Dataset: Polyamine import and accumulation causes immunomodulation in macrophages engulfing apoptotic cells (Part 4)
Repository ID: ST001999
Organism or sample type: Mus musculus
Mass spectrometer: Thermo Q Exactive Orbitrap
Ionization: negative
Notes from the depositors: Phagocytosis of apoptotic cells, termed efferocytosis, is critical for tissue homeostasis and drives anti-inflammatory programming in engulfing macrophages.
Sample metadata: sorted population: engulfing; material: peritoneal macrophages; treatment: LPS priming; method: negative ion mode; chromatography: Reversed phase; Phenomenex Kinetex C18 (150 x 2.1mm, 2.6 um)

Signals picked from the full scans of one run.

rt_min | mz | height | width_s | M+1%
4.72 | 135.066 | 6.1e3 | 2 | -
4.73 | 138.018 | 2.5e4 | 12 | -
4.73 | 137.046 | 1.6e4 | 28 | -
4.73 | 109.022 | 7.4e3 | 17 | -
4.73 | 135.038 | 7.2e3 | 16 | -
4.73 | 83.995 | 7.1e3 | 4 | -
4.74 | 155.106 | 6.0e3 | 5 | -
4.74 | 105.029 | 5.8e3 | 3 | -
4.74 | 174.985 | 5.3e3 | 3 | -
4.76 | 118.965 | 6.1e3 | 9 | -
4.77 | 196.894 | 7.6e3 | 4 | -
4.79 | 116.932 | 2.7e4 | 21 | -
4.79 | 186.076 | 6.1e3 | 9 | -
4.79 | 136.968 | 6.1e3 | 3 | -
4.79 | 101.042 | 5.3e3 | 3 | -
4.80 | 117.931 | 6.7e3 | 4 | -
4.80 | 244.874 | 6.4e3 | 7 | -
4.80 | 134.071 | 5.8e3 | 7 | -
4.80 | 85.011 | 5.2e3 | 5 | -
4.81 | 109.984 | 6.7e3 | 8 | -
4.81 | 154.995 | 6.2e3 | 8 | -
4.81 | 126.066 | 5.6e3 | 4 | -
4.82 | 145.069 | 6.2e3 | 7 | -
4.83 | 147.055 | 7.4e3 | 12 | -
4.83 | 80.000 | 7.0e3 | 12 | -
4.83 | 194.056 | 6.6e3 | 3 | -
4.83 | 109.043 | 5.7e3 | 4 | -
4.83 | 136.961 | 6.6e3 | 5 | -
4.83 | 161.011 | 5.4e3 | 4 | -
4.85 | 143.020 | 6.7e3 | 9 | -
4.85 | 100.990 | 6.6e3 | 9 | -
4.85 | 158.955 | 5.9e3 | 4 | -
4.86 | 135.971 | 5.2e3 | 4 | -
4.87 | 116.985 | 5.6e3 | 5 | -
4.87 | 184.097 | 5.3e3 | 3 | -
4.87 | 154.086 | 5.3e3 | 5 | -
4.87 | 164.977 | 8.0e3 | 7 | -
4.87 | 82.953 | 5.4e3 | 4 | -
4.88 | 131.035 | 6.7e3 | 4 | -
4.88 | 126.066 | 5.1e3 | 3 | -
4.89 | 170.045 | 6.7e3 | 16 | -
4.90 | 123.901 | 7.0e3 | 12 | -
4.90 | 165.077 | 5.3e3 | 2 | -
4.90 | 147.030 | 8.1e3 | 6 | -
4.91 | 111.038 | 6.3e3 | 18 | -
4.91 | 150.055 | 5.4e3 | 4 | -
4.92 | 161.011 | 6.4e3 | 3 | -
4.92 | 184.076 | 6.1e3 | 5 | -
4.93 | 97.011 | 6.9e3 | 6 | -
4.95 | 136.961 | 5.8e3 | 3 | -
4.97 | 129.065 | 5.8e3 | 2 | -
4.97 | 123.044 | 5.5e3 | 5 | -
4.98 | 96.976 | 3.0e4 | 8 | -
